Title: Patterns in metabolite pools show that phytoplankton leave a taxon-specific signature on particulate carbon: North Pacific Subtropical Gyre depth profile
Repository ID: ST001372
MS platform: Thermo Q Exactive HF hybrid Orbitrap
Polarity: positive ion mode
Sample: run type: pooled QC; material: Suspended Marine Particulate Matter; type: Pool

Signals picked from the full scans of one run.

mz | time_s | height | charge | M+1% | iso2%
236.086 | 477 | 6.9e4 | - | - | -
123.046 | 477 | 4.2e4 | - | - | -
156.991 | 478 | 1.1e5 | - | - | -
319.139 | 478 | 5.9e4 | - | - | -
341.121 | 478 | 4.8e4 | - | - | -
231.159 | 479 | 6.1e4 | - | - | -
123.046 | 479 | 5.2e4 | - | - | -
269.148 | 479 | 5.5e4 | - | - | -
205.123 | 479 | 3.9e4 | - | - | -
199.988 | 479 | 3.7e5 | - | - | -
156.991 | 480 | 1.1e5 | - | - | -
149.024 | 481 | 5.6e5 | 1 | 7 | -
190.050 | 481 | 6.6e4 | - | - | -
216.096 | 481 | 4.9e4 | - | - | -
261.129 | 481 | 5.1e4 | - | - | -
179.107 | 482 | 6.7e4 | - | - | -
111.045 | 482 | 3.5e5 | - | - | -
177.055 | 482 | 3.4e5 | 1 | 9 | -
195.123 | 482 | 3.3e5 | - | - | -
223.097 | 482 | 3.2e5 | 1 | 10 | -
99.045 | 482 | 1.0e5 | - | - | -
115.039 | 482 | 7.4e4 | - | - | -
124.040 | 482 | 6.6e4 | - | - | -
113.024 | 482 | 4.3e4 | - | - | -
183.989 | 482 | 3.9e4 | - | - | -
123.046 | 483 | 4.2e4 | - | - | -
188.564 | 483 | 8.4e4 | - | - | -
111.021 | 484 | 2.6e5 | - | - | -
141.047 | 484 | 4.2e5 | 1 | 8 | -
111.044 | 484 | 3.0e5 | - | - | -
109.029 | 484 | 1.6e5 | - | - | -
129.055 | 484 | 1.3e5 | - | - | -
99.045 | 484 | 1.1e5 | - | - | -
145.050 | 484 | 1.1e5 | - | - | -
115.039 | 484 | 1.0e5 | - | - | -
126.055 | 484 | 7.3e4 | - | - | -
137.065 | 484 | 6.9e4 | - | - | -
260.114 | 484 | 5.7e4 | - | - | -
216.096 | 484 | 5.2e4 | - | - | -
168.066 | 484 | 5.2e4 | - | - | -
433.223 | 485 | 4.9e5 | 1 | 24 | -
450.249 | 485 | 2.2e5 | 1 | 26 | -
301.180 | 485 | 9.5e4 | 1 | 18 | -
331.191 | 485 | 8.9e4 | 1 | 18 | -
393.191 | 485 | 8.7e4 | 1 | 21 | -
297.628 | 485 | 6.8e4 | 2 | 39 | -
249.185 | 485 | 5.9e4 | - | - | -
311.186 | 485 | 4.8e4 | - | - | -
109.029 | 486 | 2.6e5 | - | - | -
99.045 | 486 | 8.3e4 | - | - | -
113.024 | 486 | 6.3e4 | - | - | -
115.039 | 486 | 5.9e4 | - | - | -
111.021 | 487 | 2.6e5 | - | - | -
267.196 | 487 | 7.3e4 | 1 | 21 | -
347.149 | 487 | 4.0e4 | - | - | -
127.039 | 489 | 4.0e5 | - | - | -
111.044 | 489 | 1.1e5 | - | - | -
123.046 | 490 | 4.8e4 | - | - | -
103.032 | 490 | 4.4e4 | - | - | -
111.021 | 491 | 2.5e5 | - | - | -
156.991 | 491 | 1.2e5 | - | - | -
91.030 | 492 | 4.1e4 | - | - | -
127.039 | 492 | 5.1e5 | - | - | -
111.044 | 492 | 9.9e4 | - | - | -
115.039 | 492 | 8.8e4 | - | - | -
110.061 | 492 | 7.7e4 | - | - | -
99.045 | 492 | 7.6e4 | - | - | -
96.045 | 492 | 7.4e4 | - | - | -
126.055 | 492 | 7.4e4 | - | - | -
277.107 | 494 | 1.1e5 | 1 | 14 | -
347.186 | 494 | 8.2e4 | 1 | 26 | -
620.265 | 494 | 4.4e4 | 1 | 40 | -
116.053 | 494 | 1.4e5 | - | - | -
91.030 | 495 | 3.8e4 | - | - | -
183.136 | 495 | 6.2e4 | - | - | -
141.047 | 495 | 3.0e5 | - | - | -
109.029 | 495 | 1.6e5 | - | - | -
123.056 | 495 | 1.3e5 | - | - | -
129.055 | 495 | 8.3e4 | - | - | -
99.045 | 495 | 6.7e4 | - | - | -
110.061 | 495 | 6.5e4 | - | - | -
126.055 | 495 | 5.5e4 | - | - | -
96.045 | 495 | 5.4e4 | - | - | -
260.555 | 495 | 5.1e4 | 2 | 32 | -
115.039 | 495 | 4.4e4 | - | - | -
113.024 | 495 | 4.3e4 | - | - | -
267.196 | 495 | 4.2e4 | - | - | -
225.196 | 496 | 4.4e5 | - | - | -
195.123 | 496 | 2.7e5 | - | - | -
145.050 | 496 | 9.5e4 | - | - | -
281.118 | 496 | 6.8e4 | 1 | 21 | -
226.200 | 497 | 5.4e4 | - | - | -
433.223 | 497 | 5.2e4 | 1 | 31 | -
91.030 | 497 | 4.2e4 | - | - | -
277.180 | 497 | 4.1e4 | - | - | -
223.163 | 499 | 2.2e5 | - | - | -
195.123 | 499 | 2.0e5 | - | - | -
183.989 | 499 | 4.2e4 | - | - | -
172.115 | 499 | 4.0e4 | - | - | -
111.021 | 499 | 2.6e5 | - | - | -
123.046 | 499 | 5.1e4 | - | - | -
156.991 | 500 | 1.2e5 | - | - | -
91.030 | 501 | 4.2e4 | - | - | -
111.044 | 502 | 3.2e5 | - | - | -
195.123 | 502 | 2.0e5 | - | - | -
109.029 | 502 | 1.8e5 | - | - | -
129.055 | 502 | 1.7e5 | - | - | -
115.039 | 502 | 1.6e5 | - | - | -
99.045 | 502 | 1.3e5 | - | - | -
145.050 | 502 | 1.0e5 | - | - | -
126.055 | 502 | 9.9e4 | - | - | -
110.060 | 502 | 7.2e4 | - | - | -
168.066 | 502 | 7.2e4 | - | - | -
96.045 | 502 | 6.4e4 | - | - | -
91.030 | 502 | 4.1e4 | - | - | -
233.154 | 503 | 4.7e4 | - | - | -
123.046 | 503 | 5.3e4 | - | - | -
216.096 | 504 | 4.4e4 | - | - | -
91.030 | 504 | 4.0e4 | - | - | -
315.159 | 505 | 3.2e5 | 1 | 21 | -
228.196 | 505 | 3.2e5 | - | - | -
217.122 | 505 | 5.6e4 | - | - | -
235.133 | 505 | 4.3e4 | - | - | -
415.233 | 505 | 4.9e4 | - | - | -
238.597 | 505 | 4.6e4 | 2 | 21 | -
367.212 | 505 | 4.2e4 | 1 | 28 | -
111.021 | 506 | 2.7e5 | - | - | -
250.178 | 506 | 4.7e4 | - | - | -
349.201 | 506 | 3.9e4 | - | - | -
143.011 | 506 | 7.0e4 | - | - | -
129.128 | 506 | 5.2e4 | - | - | -
229.199 | 506 | 4.2e4 | - | - | -
91.030 | 507 | 4.1e4 | - | - | -
199.988 | 508 | 3.5e5 | - | - | -
111.021 | 508 | 2.5e5 | - | - | -
99.045 | 509 | 4.6e5 | - | - | -
141.047 | 509 | 4.6e5 | 1 | 9 | -
129.055 | 509 | 3.5e5 | - | - | -
109.029 | 509 | 3.5e5 | - | - | -
113.060 | 509 | 3.4e5 | - | - | -
195.123 | 509 | 2.8e5 | 1 | 6 | 6
110.061 | 509 | 2.6e5 | - | - | -
126.055 | 509 | 2.4e5 | - | - | -
123.056 | 509 | 2.2e5 | - | - | -
96.045 | 509 | 2.0e5 | - | - | -
115.039 | 509 | 1.7e5 | - | - | -
113.024 | 509 | 1.5e5 | - | - | -
145.050 | 509 | 1.5e5 | - | - | -
141.055 | 509 | 1.4e5 | - | - | -
130.087 | 509 | 1.2e5 | - | - | -
168.066 | 509 | 1.2e5 | - | - | -
124.040 | 509 | 1.1e5 | - | - | -
125.060 | 509 | 8.0e4 | - | - | -
98.061 | 509 | 7.9e4 | - | - | -
112.076 | 509 | 6.1e4 | - | - | -
177.055 | 509 | 5.6e4 | - | - | -
128.071 | 509 | 5.0e4 | - | - | -
114.055 | 509 | 4.9e4 | - | - | -
104.071 | 509 | 4.7e4 | - | - | -
260.114 | 509 | 4.2e4 | - | - | -
143.070 | 509 | 4.1e4 | - | - | -
138.055 | 509 | 3.9e4 | - | - | -
132.102 | 509 | 3.9e4 | - | - | -
183.989 | 509 | 3.8e4 | - | - | -
139.075 | 509 | 3.8e4 | - | - | -
316.249 | 510 | 5.8e4 | - | - | -
415.212 | 510 | 3.8e4 | - | - | -
276.015 | 511 | 4.8e4 | - | - | -
351.217 | 511 | 4.5e4 | - | - | -
111.021 | 511 | 2.6e5 | - | - | -
172.170 | 511 | 1.0e5 | - | - | -
284.041 | 512 | 4.9e4 | - | - | -
440.286 | 512 | 8.2e4 | 1 | 23 | -
269.211 | 512 | 4.9e4 | - | - | -
375.217 | 513 | 1.3e5 | 1 | 23 | -
156.991 | 513 | 1.1e5 | - | - | -
349.195 | 513 | 5.1e4 | 1 | 35 | -
199.112 | 513 | 4.6e4 | - | - | -
235.133 | 514 | 4.9e5 | 1 | 13 | -
217.123 | 514 | 1.7e5 | 1 | 15 | -
189.128 | 514 | 4.7e4 | - | - | -
191.107 | 514 | 4.6e4 | - | - | -
91.030 | 514 | 4.3e4 | - | - | -
199.170 | 514 | 9.7e4 | 1 | 15 | -
111.117 | 514 | 5.2e4 | - | - | -
216.094 | 514 | 4.5e4 | - | - | -
183.989 | 515 | 3.8e4 | - | - | -
127.039 | 515 | 1.7e5 | - | - | -
424.306 | 515 | 4.0e4 | - | - | -
343.227 | 516 | 2.5e5 | 1 | 21 | -
156.991 | 516 | 1.2e5 | - | - | -
396.275 | 516 | 9.4e4 | 1 | 25 | -
325.217 | 516 | 8.4e4 | 1 | 20 | -
361.238 | 516 | 5.5e4 | 1 | 27 | -
356.243 | 516 | 1.5e5 | 1 | 22 | -
333.167 | 516 | 6.3e4 | - | - | -
599.305 | 516 | 6.3e4 | 1 | 42 | -
401.230 | 516 | 5.6e4 | 1 | 25 | -
593.297 | 516 | 5.0e4 | 1 | 31 | -
317.196 | 516 | 4.4e4 | - | - | -
245.175 | 516 | 5.4e4 | - | - | -
271.003 | 517 | 4.0e4 | - | - | -
199.988 | 517 | 3.4e5 | 1 | 6 | -
412.166 | 517 | 4.1e4 | - | - | -
111.021 | 518 | 2.9e5 | - | - | -
188.564 | 518 | 1.1e5 | - | - | -
91.030 | 518 | 4.0e4 | - | - | -
378.192 | 518 | 3.8e4 | - | - | -
319.054 | 518 | 8.2e4 | 1 | 16 | -
216.097 | 518 | 7.8e4 | - | - | -
343.154 | 518 | 4.4e4 | - | - | -
406.223 | 518 | 4.3e4 | 1 | 24 | -
189.060 | 519 | 3.8e4 | - | - | -
123.046 | 520 | 5.3e4 | - | - | -
91.030 | 520 | 4.4e4 | - | - | -
343.296 | 520 | 2.3e5 | 1 | 17 | -
156.991 | 520 | 1.2e5 | - | - | -
351.217 | 521 | 1.2e5 | 1 | 22 | -
201.589 | 521 | 6.7e4 | 2 | 20 | -
307.191 | 521 | 4.1e4 | - | - | -
333.206 | 521 | 5.9e4 | 1 | 26 | -
433.223 | 521 | 4.8e4 | - | - | -
181.122 | 521 | 9.2e4 | - | - | -
211.170 | 521 | 3.8e4 | - | - | -
188.564 | 522 | 9.4e4 | - | - | -
123.046 | 522 | 4.0e4 | - | - | -
277.180 | 522 | 5.0e4 | - | - | -
91.030 | 522 | 4.3e4 | - | - | -
99.045 | 522 | 3.8e5 | - | - | -
195.123 | 522 | 3.1e5 | - | - | -
123.056 | 522 | 2.8e5 | - | - | -
115.039 | 522 | 2.6e5 | - | - | -
113.060 | 522 | 2.4e5 | - | - | -
145.050 | 522 | 2.3e5 | - | - | -
126.055 | 522 | 2.1e5 | - | - | -
110.060 | 522 | 2.0e5 | - | - | -
96.045 | 522 | 1.6e5 | - | - | -
130.087 | 522 | 1.4e5 | - | - | -
151.097 | 522 | 1.2e5 | - | - | -
113.024 | 522 | 9.8e4 | - | - | -
124.040 | 522 | 9.4e4 | - | - | -
98.061 | 522 | 6.6e4 | - | - | -
164.136 | 522 | 6.6e4 | - | - | -
125.060 | 522 | 6.2e4 | - | - | -
177.055 | 522 | 5.5e4 | - | - | -
241.144 | 522 | 5.3e4 | - | - | -
104.071 | 522 | 5.0e4 | - | - | -
132.102 | 522 | 4.8e4 | - | - | -
118.087 | 522 | 4.8e4 | - | - | -
101.060 | 522 | 4.5e4 | - | - | -
114.055 | 522 | 4.2e4 | - | - | -
183.989 | 522 | 4.1e4 | - | - | -
123.046 | 523 | 5.1e4 | - | - | -
111.021 | 524 | 2.8e5 | - | - | -
145.035 | 524 | 2.0e5 | - | - | -
432.239 | 524 | 9.5e4 | 1 | 25 | -
127.050 | 525 | 2.2e5 | - | - | -
115.039 | 525 | 1.8e5 | - | - | -
111.044 | 525 | 1.7e5 | - | - | -
126.055 | 525 | 1.6e5 | - | - | -
130.087 | 525 | 1.5e5 | - | - | -
110.061 | 525 | 1.5e5 | - | - | -
129.055 | 525 | 1.5e5 | - | - | -
168.066 | 525 | 1.3e5 | - | - | -
96.045 | 525 | 1.3e5 | - | - | -
99.045 | 525 | 9.0e4 | - | - | -
387.181 | 525 | 8.6e4 | 1 | 28 | -
137.065 | 525 | 7.7e4 | - | - | -
102.055 | 525 | 7.2e4 | - | - | -
128.071 | 525 | 6.2e4 | - | - | -
91.030 | 525 | 4.8e4 | - | - | -
112.076 | 525 | 4.7e4 | - | - | -
404.207 | 525 | 4.3e4 | - | - | -
195.102 | 526 | 4.2e5 | 1 | 11 | -
167.070 | 526 | 1.7e5 | 1 | 10 | -
291.196 | 526 | 5.0e4 | - | - | -
149.060 | 526 | 4.0e4 | - | - | -
199.988 | 527 | 3.4e5 | - | - | -
156.991 | 527 | 1.2e5 | - | - | -
396.275 | 527 | 1.0e5 | 1 | 25 | -
333.206 | 527 | 7.3e4 | 1 | 18 | -
351.217 | 527 | 5.5e4 | 1 | 19 | -
368.244 | 527 | 5.0e4 | 1 | 27 | -
345.170 | 527 | 4.6e4 | - | - | -
305.211 | 527 | 3.8e4 | - | - | -
123.046 | 527 | 5.1e4 | - | - | -
91.030 | 527 | 3.9e4 | - | - | -
188.564 | 528 | 9.4e4 | - | - | -
213.185 | 528 | 3.9e4 | - | - | -
305.192 | 528 | 4.2e4 | - | - | -
188.564 | 530 | 9.3e4 | - | - | -
304.691 | 530 | 8.4e4 | - | - | -
199.988 | 530 | 3.3e5 | - | - | -
315.196 | 530 | 4.2e4 | - | - | -
299.201 | 531 | 1.6e5 | 1 | 21 | -
140.021 | 531 | 1.2e5 | - | - | -
127.039 | 531 | 5.0e5 | - | - | -
111.021 | 531 | 2.7e5 | - | - | -
111.044 | 531 | 1.3e5 | - | - | -
145.050 | 531 | 6.8e4 | - | - | -
99.045 | 531 | 6.8e4 | - | - | -
126.055 | 531 | 6.7e4 | - | - | -
115.039 | 531 | 6.4e4 | - | - | -
110.060 | 531 | 5.9e4 | - | - | -
168.066 | 531 | 4.7e4 | - | - | -
247.170 | 532 | 5.3e4 | - | - | -
156.991 | 532 | 1.1e5 | - | - | -
358.259 | 533 | 7.5e4 | 1 | 22 | -
295.191 | 533 | 1.6e5 | 1 | 19 | -
277.180 | 533 | 1.4e5 | 1 | 15 | -
371.222 | 533 | 5.2e4 | 1 | 27 | -
351.217 | 533 | 1.9e5 | 1 | 21 | -
267.159 | 533 | 8.8e4 | 1 | 21 | -
396.275 | 533 | 7.7e4 | 1 | 23 | -
344.244 | 533 | 5.7e4 | - | - | -
373.199 | 533 | 3.9e4 | - | - | -
293.211 | 534 | 1.2e5 | 1 | 26 | -
275.201 | 534 | 1.1e5 | 1 | 20 | -
199.988 | 534 | 3.3e5 | - | - | -
156.143 | 535 | 4.2e4 | - | - | -
317.211 | 535 | 8.4e4 | 1 | 24 | -
309.170 | 535 | 4.2e4 | - | - | -
289.107 | 536 | 1.6e5 | 1 | 15 | -
325.238 | 536 | 6.8e4 | 1 | 27 | -
370.296 | 536 | 4.6e4 | - | - | -
307.227 | 536 | 1.8e5 | 1 | 19 | -
193.102 | 536 | 1.6e5 | 1 | 15 | -
419.243 | 536 | 5.8e4 | - | - | -
91.030 | 536 | 4.4e4 | - | - | -
135.097 | 537 | 4.5e5 | 1 | 15 | -
192.096 | 537 | 4.5e5 | 1 | 11 | -
199.988 | 537 | 3.6e5 | - | - | -
111.021 | 537 | 3.0e5 | - | - | -
359.243 | 537 | 2.8e5 | 1 | 25 | 5
313.179 | 537 | 1.4e5 | - | - | -
156.991 | 537 | 1.2e5 | - | - | -
268.180 | 537 | 8.4e4 | - | - | -
94.546 | 537 | 5.3e4 | - | - | -
136.100 | 537 | 4.0e4 | - | - | -
307.097 | 537 | 1.1e5 | 1 | 18 | -
134.090 | 537 | 8.3e4 | - | - | -
216.097 | 537 | 7.2e4 | - | - | -
311.186 | 538 | 4.8e4 | - | - | -
141.047 | 540 | 3.4e5 | - | - | -
127.039 | 540 | 2.4e5 | - | - | -
127.050 | 540 | 1.4e5 | - | - | -
111.044 | 540 | 5.6e4 | - | - | -
126.055 | 540 | 5.1e4 | - | - | -
110.061 | 540 | 5.1e4 | - | - | -
124.544 | 540 | 8.4e4 | - | - | -
91.030 | 540 | 4.8e4 | - | - | -
111.021 | 541 | 2.6e5 | - | - | -
273.112 | 541 | 4.8e4 | - | - | -
396.275 | 541 | 5.7e4 | 1 | 29 | -
307.227 | 543 | 9.1e4 | 1 | 20 | -
230.248 | 543 | 5.5e4 | 1 | 18 | -
299.201 | 543 | 5.5e4 | - | - | -
417.228 | 544 | 9.9e4 | 1 | 27 | -
91.030 | 544 | 5.0e4 | - | - | -
156.991 | 545 | 1.0e5 | - | - | -
327.008 | 545 | 7.2e4 | - | - | -
329.005 | 545 | 6.9e4 | - | - | -
253.180 | 545 | 3.8e4 | - | - | -
249.149 | 545 | 1.8e5 | 1 | 15 | -
231.138 | 545 | 7.5e4 | 1 | 18 | -
111.021 | 546 | 2.7e5 | - | - | -
301.285 | 546 | 5.7e4 | - | - | -
272.222 | 546 | 5.2e4 | - | - | -
123.046 | 546 | 4.6e4 | - | - | -
254.212 | 546 | 4.2e4 | - | - | -
309.170 | 547 | 6.0e4 | 1 | 20 | -
393.286 | 547 | 5.3e5 | 1 | 22 | 3
127.039 | 547 | 3.8e5 | - | - | -
141.047 | 547 | 3.5e5 | - | - | -
130.087 | 547 | 9.5e4 | - | - | -
96.045 | 547 | 8.2e4 | - | - | -
111.044 | 547 | 7.8e4 | - | - | -
110.060 | 547 | 7.1e4 | - | - | -
126.055 | 547 | 6.1e4 | - | - | -
183.989 | 547 | 4.9e4 | - | - | -
99.045 | 547 | 4.4e4 | - | - | -
421.318 | 547 | 3.3e5 | 1 | 25 | -
398.242 | 547 | 1.0e5 | 1 | 25 | -
167.107 | 547 | 7.5e4 | - | - | -
396.275 | 548 | 1.4e5 | 1 | 21 | -
351.217 | 548 | 1.1e5 | 1 | 26 | -
305.211 | 548 | 8.6e4 | 1 | 18 | -
368.244 | 548 | 8.3e4 | 1 | 25 | -
498.328 | 548 | 7.8e4 | 1 | 24 | -
373.199 | 548 | 4.8e4 | - | - | -
98.985 | 548 | 1.0e5 | - | - | -
315.196 | 548 | 7.5e4 | 1 | 31 | -
123.046 | 548 | 5.2e4 | - | - | -
325.238 | 548 | 3.8e4 | - | - | -
111.021 | 549 | 2.6e5 | - | - | -
342.264 | 550 | 4.2e4 | - | - | -
297.206 | 550 | 1.2e5 | 1 | 21 | -
156.991 | 550 | 1.1e5 | - | - | -
279.196 | 550 | 7.8e4 | 1 | 17 | -
263.164 | 550 | 4.5e4 | - | - | -
